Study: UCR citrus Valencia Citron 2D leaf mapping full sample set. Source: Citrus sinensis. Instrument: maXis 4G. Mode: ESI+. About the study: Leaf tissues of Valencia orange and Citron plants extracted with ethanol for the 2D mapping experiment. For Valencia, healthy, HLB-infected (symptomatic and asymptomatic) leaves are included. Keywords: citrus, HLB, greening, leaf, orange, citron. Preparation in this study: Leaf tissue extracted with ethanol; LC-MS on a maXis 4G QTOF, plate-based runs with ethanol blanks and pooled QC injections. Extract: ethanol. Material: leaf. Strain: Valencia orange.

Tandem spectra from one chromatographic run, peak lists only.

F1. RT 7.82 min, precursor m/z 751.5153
751.518(999) / 709.130(66) / 691.245(86) / 684.513(80) / 644.242(53) / 562.329(106) / 511.814(66) / 469.870(83) / 461.947(66) / 460.791(80) / 458.923(56) / 421.054(103) / 406.057(76) / 335.259(73) / 316.265(60) / 313.270(110) / 288.170(63) / 123.115(66)

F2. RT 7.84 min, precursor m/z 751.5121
751.514(999) / 749.523(80) / 749.401(198) / 748.487(76) / 708.712(68) / 681.050(80) / 564.348(57) / 562.027(53) / 540.924(80) / 509.134(80) / 486.050(57) / 439.340(106) / 371.251(80) / 366.240(110) / 300.182(87) / 248.987(95) / 138.907(125) / 77.016(68)

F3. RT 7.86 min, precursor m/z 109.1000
109.100(999) / 96.530(116) / 92.396(134)

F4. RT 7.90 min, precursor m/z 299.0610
299.061(999) / 297.237(73) / 293.261(75) / 283.040(123) / 282.051(141) / 278.105(65) / 275.023(57) / 268.173(91) / 267.997(69) / 267.969(73) / 267.166(59) / 266.999(99) / 266.253(59) / 235.940(69) / 228.999(65) / 152.023(83) / 134.924(63) / 133.086(59)

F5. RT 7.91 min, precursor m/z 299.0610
299.061(999) / 297.245(53) / 285.006(67) / 283.060(73) / 283.035(90) / 282.047(85) / 281.058(119) / 280.260(51) / 275.049(51) / 265.021(73) / 209.013(53) / 183.139(62) / 171.139(42) / 157.022(62) / 144.045(48) / 139.118(53) / 113.029(48) / 105.035(51)

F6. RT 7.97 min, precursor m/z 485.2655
457.037(168) / 451.098(132) / 435.897(120) / 377.233(144) / 370.260(174) / 363.881(126) / 349.180(126) / 338.296(126) / 337.270(604) / 333.161(180) / 332.122(120) / 275.089(162) / 183.043(144) / 164.956(215) / 155.016(132) / 150.004(114) / 149.146(191) / 148.998(999)

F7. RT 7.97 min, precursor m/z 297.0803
295.149(233) / 288.014(205) / 285.000(178) / 284.039(410) / 283.033(999) / 267.998(260) / 266.992(999) / 265.024(246) / 238.967(233) / 231.042(438) / 228.991(301) / 227.021(315) / 225.042(329) / 223.030(506) / 193.016(315) / 191.002(342) / 97.099(315)

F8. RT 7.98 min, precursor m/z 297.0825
284.063(145) / 284.028(204) / 283.029(540) / 282.048(104) / 281.050(495) / 266.999(999) / 265.021(272) / 250.970(150) / 249.997(114) / 248.986(472) / 225.040(263) / 223.028(345) / 214.993(195) / 207.028(114) / 194.993(95) / 191.000(127) / 160.954(104) / 149.012(95)

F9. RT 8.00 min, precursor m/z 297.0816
295.109(137) / 285.018(164) / 284.028(196) / 283.028(988) / 282.047(270) / 281.052(957) / 267.989(185) / 266.996(999) / 265.020(698) / 250.983(285) / 248.986(217) / 229.002(153) / 227.040(127) / 225.042(581) / 211.006(127) / 209.013(491) / 181.164(148) / 151.038(137)

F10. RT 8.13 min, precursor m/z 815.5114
815.517(999) / 812.561(68) / 772.279(87) / 703.397(75) / 577.367(118) / 559.232(100) / 542.356(68) / 494.256(90) / 378.207(81) / 309.042(72) / 273.124(65) / 271.156(75) / 262.105(72) / 243.117(72) / 215.092(112) / 213.109(84) / 194.930(87) / 133.099(75)

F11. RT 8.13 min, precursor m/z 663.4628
663.463(999) / 661.458(42) / 602.366(38) / 581.152(22) / 493.236(30) / 392.197(27) / 350.170(27) / 335.259(28) / 324.151(44) / 323.149(34) / 247.204(45) / 236.139(27) / 177.117(21) / 154.942(27) / 150.068(22) / 147.084(29) / 109.101(29) / 107.101(22)

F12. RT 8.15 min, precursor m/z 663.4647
663.470(999) / 661.448(51) / 648.802(36) / 489.186(51) / 431.307(33) / 370.084(33) / 366.062(48) / 335.233(34) / 292.234(67) / 291.234(36) / 247.205(70) / 224.046(37) / 205.122(33) / 190.035(42) / 177.116(65) / 147.080(34) / 133.083(108) / 87.065(34)

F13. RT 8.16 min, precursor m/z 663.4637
663.463(999) / 661.461(142) / 614.177(63) / 548.366(44) / 530.870(70) / 468.701(55) / 442.199(66) / 342.980(47) / 312.132(44) / 309.203(44) / 292.238(66) / 273.216(47) / 253.149(49) / 247.197(57) / 135.077(53) / 119.078(53) / 101.092(45) / 85.097(42)

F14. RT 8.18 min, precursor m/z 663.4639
663.464(999) / 661.454(82) / 576.907(36) / 526.215(38) / 490.281(36) / 469.001(49) / 423.324(43) / 386.170(36) / 349.192(39) / 339.169(35) / 338.151(46) / 273.158(38) / 273.093(68) / 267.997(36) / 237.073(38) / 221.139(41) / 89.060(71) / 89.031(38)

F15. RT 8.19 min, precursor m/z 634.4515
634.458(999) / 546.226(605) / 530.053(946) / 496.755(579) / 494.185(657) / 487.309(605) / 443.673(552) / 391.197(736) / 343.098(605) / 291.236(999) / 248.208(605) / 190.005(605) / 185.012(605) / 181.001(973) / 165.047(657) / 163.114(683) / 133.078(552) / 89.057(605)

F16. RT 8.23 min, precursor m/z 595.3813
595.382(999) / 592.219(123) / 551.096(95) / 530.728(132) / 493.271(100) / 433.821(50) / 407.094(91) / 391.073(100) / 346.002(64) / 342.087(59) / 190.055(86) / 164.964(123)

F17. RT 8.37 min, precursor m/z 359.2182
359.216(999) / 341.905(78) / 313.299(70) / 311.285(61) / 303.108(150) / 299.264(64) / 298.242(78) / 292.203(64) / 291.182(86) / 282.279(61) / 281.087(61) / 255.227(72) / 251.943(95) / 251.128(67) / 200.019(67) / 182.063(81) / 123.117(67) / 111.081(70)

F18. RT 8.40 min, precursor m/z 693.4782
693.473(999) / 691.690(39) / 690.478(37) / 649.231(37) / 630.119(37) / 626.024(37) / 598.980(37) / 591.788(49) / 518.304(42) / 508.198(35) / 503.670(49) / 429.864(35) / 412.061(35) / 306.948(49) / 257.251(51) / 238.037(37) / 237.977(46) / 80.944(42)

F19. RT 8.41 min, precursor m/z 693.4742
693.476(999) / 687.276(43) / 675.447(62) / 636.203(59) / 620.658(52) / 620.148(65) / 602.814(56) / 567.404(65) / 565.374(69) / 539.956(52) / 531.391(65) / 486.975(59) / 366.231(62) / 365.181(62) / 298.947(75) / 261.206(105) / 208.124(79) / 201.995(98)

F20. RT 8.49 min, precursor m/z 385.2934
385.292(999) / 383.108(126) / 360.129(48) / 347.864(96) / 326.894(48) / 324.326(70) / 315.060(100) / 256.069(81) / 145.016(107) / 111.114(67)

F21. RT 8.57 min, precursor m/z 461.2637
461.258(999) / 459.258(55) / 443.248(84) / 402.035(44) / 375.816(40) / 353.268(95) / 313.267(59) / 261.891(88) / 257.252(51) / 251.201(99) / 223.927(59) / 223.034(125) / 214.976(95) / 153.090(59) / 111.110(84)

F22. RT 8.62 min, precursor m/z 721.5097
721.509(999) / 719.494(34) / 719.464(31) / 718.579(29) / 656.664(26) / 616.957(23) / 608.858(21) / 576.165(23) / 541.226(27) / 503.396(26) / 483.373(22) / 422.257(38) / 411.665(28) / 271.118(20) / 239.083(26) / 201.151(21) / 195.886(23) / 99.079(27)

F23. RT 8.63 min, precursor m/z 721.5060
721.506(999) / 719.444(35) / 665.346(30) / 622.235(31) / 614.233(35) / 579.418(46) / 570.072(49) / 501.771(49) / 460.482(37) / 416.144(32) / 391.204(37) / 379.131(36) / 362.079(32) / 357.214(32) / 275.949(36) / 235.974(36) / 231.103(35) / 213.111(40)

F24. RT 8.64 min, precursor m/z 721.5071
721.507(999) / 719.383(25) / 718.592(19) / 687.217(20) / 587.324(18) / 573.371(27) / 568.214(18) / 567.164(17) / 557.281(22) / 493.348(20) / 420.222(17) / 381.109(17) / 287.225(19) / 267.011(20) / 231.134(23) / 222.966(18) / 175.129(18) / 117.089(28)

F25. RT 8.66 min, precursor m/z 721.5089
721.506(999) / 703.498(32) / 663.467(32) / 628.180(32) / 624.274(27) / 545.255(29) / 470.160(46) / 455.360(39) / 439.786(27) / 397.183(23) / 345.236(38) / 341.335(33) / 323.189(39) / 297.048(30) / 277.094(29) / 270.073(27) / 161.143(26) / 101.057(39)

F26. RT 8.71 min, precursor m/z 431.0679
417.035(255) / 416.036(813) / 415.026(416) / 412.311(132) / 382.685(127) / 346.981(250) / 345.969(245) / 344.977(999) / 339.290(122) / 318.013(142) / 283.111(137) / 268.121(162) / 267.118(181) / 167.015(142) / 133.082(118) / 91.056(215) / 89.055(127) / 83.084(132)

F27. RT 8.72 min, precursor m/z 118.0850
118.085(999) / 112.968(143)

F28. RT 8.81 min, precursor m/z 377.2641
377.270(999) / 375.187(58) / 369.239(64) / 365.875(86) / 342.992(80) / 337.206(69) / 312.361(64) / 298.232(69) / 296.941(58) / 276.186(116) / 267.950(64) / 240.122(91) / 233.172(58) / 201.007(80) / 154.936(64) / 131.003(75) / 97.095(77) / 83.084(75)

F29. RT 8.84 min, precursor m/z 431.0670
431.064(113) / 417.028(275) / 416.051(81) / 415.282(81) / 415.036(999) / 348.315(84) / 346.973(136) / 345.987(255) / 344.976(597) / 341.203(75) / 328.963(101) / 326.970(107) / 312.302(240) / 311.293(443) / 159.096(84) / 153.057(101) / 91.053(81) / 81.065(75)

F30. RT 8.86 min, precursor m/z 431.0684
431.065(134) / 418.030(120) / 417.033(454) / 416.040(543) / 415.038(999) / 400.266(98) / 393.310(80) / 384.278(87) / 375.192(96) / 345.978(162) / 344.977(530) / 339.284(80) / 327.967(87) / 326.961(216) / 312.300(113) / 311.294(440) / 295.032(96) / 91.056(205)

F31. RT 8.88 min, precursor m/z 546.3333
509.276(253) / 489.344(127) / 489.310(127) / 488.301(205) / 487.297(821) / 445.051(89) / 432.245(260) / 431.233(681) / 377.174(123) / 376.178(147) / 375.171(999) / 320.114(103) / 319.107(900) / 263.044(479) / 243.147(99) / 193.078(106) / 189.003(89) / 165.058(106)

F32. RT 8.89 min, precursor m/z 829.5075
829.511(999) / 820.145(82) / 749.403(78) / 705.379(100) / 699.434(85) / 667.233(85) / 664.818(111) / 535.288(156) / 531.258(78) / 513.252(82) / 479.486(89) / 451.970(89) / 342.953(104) / 315.101(82) / 208.128(137) / 199.151(89) / 199.132(93) / 173.093(78)

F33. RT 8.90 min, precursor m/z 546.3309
534.795(99) / 528.363(71) / 509.281(258) / 488.302(313) / 487.296(673) / 487.243(74) / 433.252(93) / 432.237(130) / 431.234(270) / 377.193(152) / 376.164(168) / 375.169(999) / 355.819(90) / 320.110(96) / 319.111(289) / 292.925(136) / 281.062(121) / 263.044(462)

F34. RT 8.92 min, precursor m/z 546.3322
510.268(75) / 509.274(229) / 488.303(436) / 487.298(999) / 432.250(124) / 431.235(354) / 423.940(98) / 380.669(88) / 376.182(174) / 375.170(698) / 319.106(197) / 303.930(75) / 299.059(75) / 291.166(75) / 263.049(187) / 262.787(88) / 259.174(108) / 218.992(82)

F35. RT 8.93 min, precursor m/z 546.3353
544.257(98) / 543.200(127) / 509.271(103) / 488.300(323) / 487.300(999) / 442.083(118) / 431.235(358) / 394.181(93) / 376.181(343) / 375.172(896) / 374.874(93) / 320.112(118) / 319.108(264) / 319.045(157) / 291.102(157) / 277.201(132) / 264.049(284) / 263.049(539)

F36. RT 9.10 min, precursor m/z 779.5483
779.548(999) / 777.543(77) / 776.580(86) / 694.011(27) / 650.324(27) / 636.616(27) / 630.247(28) / 607.068(30) / 525.183(33) / 455.459(43) / 449.228(24) / 316.956(24) / 314.281(30) / 303.186(30) / 292.213(46) / 263.051(34) / 253.928(27) / 163.111(24)

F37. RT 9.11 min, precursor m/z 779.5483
779.551(999) / 776.580(58) / 775.483(51) / 667.693(58) / 592.257(60) / 579.982(60) / 519.210(72) / 510.207(56) / 443.239(53) / 417.054(67) / 349.276(70) / 304.142(49) / 239.005(49) / 197.025(51) / 148.992(51) / 136.047(65) / 126.023(58) / 99.079(56)

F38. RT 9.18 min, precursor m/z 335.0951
335.093(999) / 311.927(79) / 293.114(61) / 257.893(79) / 218.877(61) / 216.004(119)

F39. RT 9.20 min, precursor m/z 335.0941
335.097(999) / 309.887(86) / 300.062(62) / 281.087(72) / 268.984(59) / 227.050(55) / 223.062(117) / 222.931(83)

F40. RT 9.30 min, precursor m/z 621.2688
621.271(999) / 593.273(112) / 548.251(102) / 547.228(205) / 521.262(149) / 505.218(100) / 488.209(78) / 474.478(80) / 469.205(93) / 461.202(136) / 460.220(93) / 459.204(80) / 447.227(88) / 446.205(112) / 433.197(105) / 431.177(122) / 419.220(158) / 133.098(80)

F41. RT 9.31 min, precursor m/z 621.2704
621.270(999) / 594.275(49) / 593.273(37) / 549.243(25) / 547.232(109) / 521.255(73) / 520.219(34) / 519.233(54) / 475.201(43) / 474.206(57) / 462.204(26) / 461.191(59) / 460.227(29) / 447.220(42) / 434.208(29) / 433.194(51) / 432.191(38) / 335.136(26)

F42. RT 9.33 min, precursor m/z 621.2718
621.270(999) / 594.273(36) / 593.275(67) / 550.241(25) / 549.253(40) / 548.238(61) / 547.235(110) / 522.258(34) / 521.257(28) / 519.235(30) / 475.247(34) / 475.207(25) / 474.201(47) / 461.210(30) / 460.183(42) / 446.216(27) / 433.205(88) / 419.227(25)

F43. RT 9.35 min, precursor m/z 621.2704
621.270(999) / 597.895(49) / 593.275(72) / 579.908(40) / 549.248(87) / 548.240(72) / 547.234(109) / 521.247(43) / 519.235(62) / 475.224(43) / 474.209(58) / 445.202(42) / 433.197(72) / 417.209(46) / 416.203(37) / 415.146(42) / 390.179(40) / 269.933(41)

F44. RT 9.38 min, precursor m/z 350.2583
350.258(999) / 332.224(98) / 331.207(123) / 313.270(120) / 313.238(107) / 313.193(262) / 239.238(209) / 231.143(193) / 204.110(82) / 203.127(70) / 179.137(73) / 149.005(104) / 131.975(82) / 131.000(89) / 127.146(89) / 121.033(76) / 112.027(92) / 99.082(117)

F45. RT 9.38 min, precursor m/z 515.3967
387.243(70) / 371.271(45) / 351.266(147) / 350.763(341) / 350.258(999) / 331.215(53) / 295.197(52) / 231.142(252) / 223.053(56) / 167.019(59) / 123.115(62) / 120.021(49)

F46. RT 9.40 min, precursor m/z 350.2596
350.257(999) / 331.216(656) / 313.270(131) / 313.205(344) / 299.184(108) / 295.194(131) / 245.213(145) / 239.238(172) / 231.140(294) / 179.142(104) / 167.011(95) / 149.006(113) / 142.165(99) / 138.138(104) / 133.002(113) / 131.087(95) / 112.025(249) / 97.102(90)

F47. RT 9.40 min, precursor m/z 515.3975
515.392(198) / 513.166(77) / 425.220(83) / 387.237(112) / 363.174(80) / 351.258(109) / 350.761(396) / 350.722(77) / 350.254(999) / 331.226(103) / 313.212(126) / 308.185(92) / 240.157(155) / 231.154(172) / 203.129(83) / 159.129(115) / 149.012(115) / 85.103(75)

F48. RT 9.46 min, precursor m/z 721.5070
721.505(999) / 717.551(86) / 700.520(57) / 624.457(59) / 541.393(133) / 520.519(54) / 468.703(72) / 351.261(59) / 335.237(52) / 333.274(49) / 286.281(62) / 283.198(62) / 264.234(79) / 191.139(57) / 175.958(57) / 161.098(57) / 145.087(89) / 131.075(54)

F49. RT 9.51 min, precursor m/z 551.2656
551.268(999) / 545.941(53) / 534.263(155) / 533.263(120) / 533.229(66) / 523.589(57) / 494.264(57) / 472.257(53) / 463.205(59) / 462.239(77) / 449.202(94) / 445.204(156) / 433.241(70) / 393.214(97) / 327.049(52) / 323.145(63) / 294.144(63) / 207.089(61)

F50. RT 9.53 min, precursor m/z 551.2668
551.264(999) / 549.251(107) / 533.257(274) / 523.263(116) / 509.279(94) / 507.185(99) / 463.223(296) / 460.214(124) / 450.239(103) / 449.232(124) / 355.157(90) / 351.159(103) / 326.121(124) / 304.177(111) / 298.887(94) / 267.115(107) / 209.103(116) / 171.146(129)

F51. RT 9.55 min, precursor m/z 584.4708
584.478(708) / 569.460(458) / 567.482(500) / 567.437(999) / 564.380(278) / 535.398(375) / 530.733(389) / 480.395(333) / 435.218(264) / 371.235(264) / 299.314(305) / 283.156(291) / 245.212(361) / 236.130(305) / 197.228(347) / 177.111(361) / 134.090(375) / 89.060(638)

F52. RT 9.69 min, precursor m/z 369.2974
369.298(999) / 367.256(47) / 366.823(111) / 309.139(90) / 305.100(74) / 283.864(57) / 226.044(74) / 225.046(188) / 207.030(60) / 102.088(64) / 95.083(94) / 80.947(57)

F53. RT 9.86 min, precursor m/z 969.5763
969.574(999) / 850.982(67) / 771.533(46) / 742.965(48) / 713.326(50) / 659.364(61) / 601.443(48) / 553.291(61) / 551.272(57) / 478.898(55) / 469.961(55) / 405.129(86) / 365.134(57) / 243.080(109) / 179.139(71) / 149.018(46) / 127.039(52) / 99.988(44)

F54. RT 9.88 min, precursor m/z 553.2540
553.257(999) / 551.259(49) / 550.323(60) / 539.849(55) / 532.295(39) / 510.237(51) / 509.674(46) / 498.761(55) / 495.759(46) / 493.771(37) / 449.086(44) / 404.187(48) / 337.233(39) / 290.207(58) / 231.164(49) / 199.129(46) / 166.086(48) / 155.058(70)

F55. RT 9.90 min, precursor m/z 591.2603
591.261(999) / 589.422(56) / 532.255(32) / 531.242(28) / 497.533(25) / 487.245(131) / 474.244(50) / 472.231(32) / 471.233(32) / 430.207(54) / 428.200(25) / 415.189(35) / 412.172(30) / 399.457(26) / 390.035(29) / 293.814(30) / 289.044(42) / 209.982(42)

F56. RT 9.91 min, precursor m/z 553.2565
553.251(999) / 551.324(48) / 550.626(34) / 534.238(46) / 530.987(53) / 516.227(34) / 514.305(46) / 514.251(67) / 513.270(104) / 448.220(43) / 433.387(48) / 419.177(84) / 385.155(84) / 376.651(41) / 302.082(34) / 270.979(63) / 259.099(51) / 153.117(65)

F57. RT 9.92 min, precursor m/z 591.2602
591.263(999) / 531.240(139) / 505.238(155) / 487.248(344) / 474.243(105) / 473.239(197) / 463.206(101) / 459.221(97) / 450.316(168) / 444.225(118) / 444.180(201) / 443.117(97) / 429.220(101) / 415.193(302) / 388.134(109) / 358.210(97) / 253.162(113) / 241.103(101)

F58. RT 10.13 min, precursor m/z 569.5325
569.535(999) / 511.217(60) / 499.209(68) / 498.203(214) / 484.194(46) / 483.184(81) / 446.199(48) / 440.225(46) / 435.091(66) / 408.277(44) / 369.314(44) / 331.308(100) / 313.290(54) / 289.063(56) / 273.096(46) / 237.124(66) / 127.061(52) / 75.020(64)

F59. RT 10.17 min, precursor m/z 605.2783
605.278(999) / 595.406(164) / 544.032(89) / 533.253(178) / 532.255(102) / 531.829(71) / 488.241(89) / 487.255(186) / 475.235(98) / 474.240(155) / 463.235(146) / 462.227(84) / 460.238(98) / 444.221(129) / 443.219(133) / 431.227(75) / 304.222(138) / 136.932(124)

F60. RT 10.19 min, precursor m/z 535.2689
535.273(999) / 532.350(70) / 509.119(100) / 508.272(66) / 492.142(64) / 481.252(55) / 462.203(75) / 447.216(143) / 435.257(57) / 434.238(185) / 433.195(119) / 432.201(64) / 420.228(98) / 419.221(145) / 405.216(66) / 374.839(53) / 330.154(75) / 81.068(55)

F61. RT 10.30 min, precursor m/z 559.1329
559.129(999) / 553.322(38) / 513.164(87) / 497.179(40) / 468.037(49) / 427.849(43) / 387.895(58) / 374.088(35) / 371.098(55) / 361.026(69) / 357.068(43) / 306.276(32) / 301.050(78) / 281.056(55) / 225.062(64) / 213.113(78) / 209.014(52) / 150.044(90)

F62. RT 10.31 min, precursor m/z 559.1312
559.130(999) / 543.497(25) / 417.311(24) / 373.110(51) / 357.081(31) / 356.072(35) / 355.063(23) / 299.062(29) / 287.012(20) / 270.983(21) / 266.016(28) / 242.935(22) / 227.042(44) / 225.045(78) / 223.060(93) / 209.045(20) / 186.120(22) / 150.060(23)

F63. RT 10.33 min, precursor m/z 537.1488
373.095(207) / 372.103(380) / 371.100(644) / 357.067(167) / 356.070(259) / 355.069(999) / 299.060(609) / 287.005(100) / 286.005(92) / 285.007(554) / 283.029(146) / 281.049(174) / 267.001(217) / 226.043(97) / 225.042(587) / 224.061(106) / 223.062(525) / 207.031(155)

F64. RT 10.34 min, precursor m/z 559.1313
559.132(999) / 374.101(15) / 373.100(57) / 372.103(21) / 371.101(24) / 357.069(29) / 356.073(11) / 355.068(13) / 301.059(21) / 300.073(12) / 299.064(14) / 285.012(8) / 267.007(8) / 227.037(15) / 226.039(12) / 225.060(34) / 224.065(22) / 223.063(39)

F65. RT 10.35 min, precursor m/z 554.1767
373.099(220) / 372.103(469) / 371.101(999) / 357.069(129) / 356.071(170) / 355.071(509) / 301.059(116) / 300.061(161) / 299.062(653) / 297.081(208) / 285.008(306) / 281.051(173) / 267.000(151) / 226.043(147) / 225.041(754) / 224.063(147) / 223.064(760) / 207.032(244)

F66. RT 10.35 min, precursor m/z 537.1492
373.100(328) / 372.101(396) / 371.101(971) / 357.069(132) / 356.073(323) / 355.068(999) / 300.064(216) / 299.062(779) / 297.083(130) / 286.008(210) / 285.010(693) / 283.030(131) / 281.050(156) / 268.978(118) / 266.999(175) / 225.043(693) / 224.064(126) / 223.062(582)

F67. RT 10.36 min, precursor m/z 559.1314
559.131(999) / 375.099(11) / 374.095(11) / 373.097(33) / 372.098(19) / 371.098(15) / 358.066(14) / 357.072(11) / 301.061(21) / 300.062(9) / 299.061(14) / 283.042(9) / 283.018(9) / 227.038(25) / 225.063(33) / 224.066(7) / 223.063(34) / 195.071(8)

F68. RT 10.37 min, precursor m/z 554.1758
373.101(258) / 372.099(402) / 371.099(866) / 359.044(184) / 357.062(328) / 356.068(335) / 355.068(406) / 300.062(265) / 299.065(479) / 297.076(313) / 286.009(343) / 285.011(358) / 281.051(229) / 268.979(254) / 267.998(243) / 227.021(155) / 225.042(619) / 223.062(999)

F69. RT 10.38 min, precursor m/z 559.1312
559.135(999) / 546.891(41) / 546.789(39) / 546.093(41) / 490.872(63) / 375.162(43) / 373.093(55) / 371.142(29) / 359.064(24) / 331.958(73) / 313.815(39) / 301.169(31) / 301.053(33) / 286.006(37) / 267.999(35) / 224.068(86) / 223.116(43) / 173.984(35)

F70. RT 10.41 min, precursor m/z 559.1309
559.130(999) / 420.261(94) / 395.923(84) / 382.294(89) / 378.289(97) / 374.116(84) / 372.107(110) / 357.072(71) / 356.060(58) / 318.129(52) / 298.083(65) / 287.012(50) / 285.018(55) / 283.155(68) / 219.011(60) / 209.033(73) / 198.858(112) / 80.944(63)

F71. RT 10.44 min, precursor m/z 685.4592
685.467(999) / 683.438(98) / 683.303(57) / 683.246(98) / 624.325(51) / 584.297(60) / 553.482(60) / 448.147(70) / 391.239(70) / 387.219(79) / 369.260(60) / 335.858(51) / 335.221(63) / 331.190(133) / 330.124(70) / 324.147(92) / 317.217(126) / 219.102(82)

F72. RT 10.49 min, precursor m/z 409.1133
409.114(999) / 387.293(72) / 368.205(89) / 345.198(110) / 338.960(63) / 268.019(55) / 181.017(68)

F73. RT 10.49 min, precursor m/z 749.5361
746.595(612) / 736.735(709) / 668.553(677) / 641.485(709) / 589.479(774) / 588.485(999) / 507.422(580) / 486.157(612) / 411.809(612) / 347.948(870) / 314.847(548) / 313.251(612) / 297.267(935) / 278.221(774) / 261.183(580) / 173.008(612) / 133.102(774) / 113.131(806)

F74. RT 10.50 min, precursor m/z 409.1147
409.113(999) / 272.942(46) / 226.045(32) / 218.992(25) / 139.998(22)
